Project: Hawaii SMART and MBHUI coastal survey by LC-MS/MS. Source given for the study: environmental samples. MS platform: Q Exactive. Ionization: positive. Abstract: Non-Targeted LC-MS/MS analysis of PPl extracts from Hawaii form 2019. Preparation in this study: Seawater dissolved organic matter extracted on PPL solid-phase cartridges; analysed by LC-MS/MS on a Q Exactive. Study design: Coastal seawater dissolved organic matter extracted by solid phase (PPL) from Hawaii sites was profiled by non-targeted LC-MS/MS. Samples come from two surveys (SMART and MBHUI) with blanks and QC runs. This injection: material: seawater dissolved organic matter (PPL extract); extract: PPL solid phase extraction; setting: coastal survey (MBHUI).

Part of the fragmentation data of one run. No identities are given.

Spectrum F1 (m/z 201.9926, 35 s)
picco 130.0081: 1000, picco 97.0081: 926, picco 148.0185: 821, picco 120.0238: 306, picco 78.9977: 243, picco 118.8808: 98, picco 102.0134: 47, picco 168.9925: 38, picco 183.8732: 35, picco 150.9812: 27, picco 178.9767: 25, picco 196.9881: 18, picco 108.9374: 15, picco 142.0507: 14, picco 161.0989: 12

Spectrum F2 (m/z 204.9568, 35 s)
picco 163.9378: 1000, picco 181.9485: 965, picco 104.9011: 222, picco 122.8737: 68, picco 145.9265: 64, picco 186.9539: 62, picco 159.1171: 35, picco 145.1015: 32, picco 199.9593: 28, picco 122.9118: 27, picco 187.1121: 25, picco 126.8957: 21, picco 159.0809: 18, picco 187.0762: 18, picco 91.0546: 18, picco 105.0702: 17, picco 131.0858: 15, picco 177.0906: 15

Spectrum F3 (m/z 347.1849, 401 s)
picco 347.1838: 1000, picco 329.1754: 280, picco 329.1389: 148, picco 283.1686: 132, picco 81.0706: 117, picco 83.0495: 114, picco 199.1115: 114, picco 151.0753: 113, picco 301.1451: 112, picco 311.1641: 112, picco 241.1595: 111, picco 109.0652: 111, picco 93.0703: 109, picco 287.1655: 108, picco 105.0703: 106, picco 269.1530: 104, picco 147.1169: 102, picco 123.0809: 100

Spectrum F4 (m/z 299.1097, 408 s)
picco 299.1089: 1000, picco 123.0801: 105, picco 158.0364: 105, picco 107.0855: 104, picco 133.1007: 104, picco 119.0853: 98, picco 95.0492: 90, picco 147.1163: 88, picco 253.1942: 87, picco 263.1628: 83, picco 95.0855: 81, picco 81.0701: 76, picco 114.0549: 73, picco 171.1172: 68, picco 125.0959: 67, picco 211.0569: 66, picco 185.1316: 65, picco 145.1007: 65

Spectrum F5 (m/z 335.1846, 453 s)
picco 335.1835: 1000, picco 317.1742: 391, picco 95.0861: 375, picco 317.2113: 328, picco 121.1014: 294, picco 107.0859: 283, picco 299.1999: 282, picco 159.1167: 275, picco 133.1013: 265, picco 271.1695: 259, picco 93.0704: 257, picco 299.1640: 236, picco 173.1331: 231, picco 109.1017: 219, picco 145.1013: 214, picco 157.1015: 182, picco 119.0858: 180, picco 289.1796: 173

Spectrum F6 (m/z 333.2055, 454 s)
picco 333.2048: 1000, picco 315.1587: 597, picco 315.1956: 512, picco 121.1013: 435, picco 107.0857: 432, picco 287.1635: 367, picco 123.0804: 350, picco 105.0703: 346, picco 93.0703: 318, picco 135.0808: 318, picco 133.1010: 317, picco 109.1015: 316, picco 171.1169: 313, picco 81.0705: 311, picco 159.1165: 308, picco 297.1852: 298, picco 119.0858: 291, picco 269.1537: 285

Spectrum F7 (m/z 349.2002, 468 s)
picco 349.1995: 1000, picco 331.1897: 213, picco 285.1854: 169, picco 107.0862: 168, picco 95.0860: 143, picco 313.1797: 135, picco 81.0703: 127, picco 145.1012: 126, picco 119.0859: 123, picco 303.1946: 113, picco 135.0800: 111, picco 123.0805: 111, picco 133.1012: 103, picco 159.1171: 100, picco 109.0651: 99, picco 109.1016: 98, picco 121.1012: 95, picco 171.1168: 90

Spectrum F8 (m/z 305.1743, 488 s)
picco 305.1735: 1000, picco 287.1643: 274, picco 107.0859: 202, picco 287.2008: 194, picco 121.1014: 185, picco 95.0861: 174, picco 245.1544: 151, picco 259.1699: 151, picco 105.0701: 148, picco 145.1010: 148, picco 109.0649: 138, picco 133.1013: 137, picco 109.1014: 135, picco 159.1169: 134, picco 157.1012: 132, picco 161.0961: 132, picco 203.1070: 129, picco 175.1484: 127

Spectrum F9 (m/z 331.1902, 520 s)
picco 331.1877: 1000, picco 154.1228: 303, picco 313.1801: 231, picco 81.0707: 226, picco 285.1854: 203, picco 119.0861: 191, picco 121.1016: 185, picco 109.1017: 176, picco 107.0859: 170, picco 145.1013: 158, picco 135.0806: 156, picco 95.0498: 153, picco 93.0704: 151, picco 267.1751: 151, picco 95.0860: 147, picco 109.0651: 142, picco 123.0808: 132, picco 105.0702: 131

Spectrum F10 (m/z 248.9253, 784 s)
picco 167.0241: 1000, picco 202.8938: 754, picco 190.0397: 704, picco 208.0334: 670, picco 167.0069: 539, picco 225.9098: 371, picco 140.9911: 212, picco 148.9961: 169, picco 138.9927: 151, picco 123.9644: 149, picco 137.0200: 129, picco 90.9771: 114, picco 125.0905: 104, picco 190.0974: 103, picco 121.9664: 102, picco 199.8918: 99, picco 167.9904: 95, picco 155.0064: 84
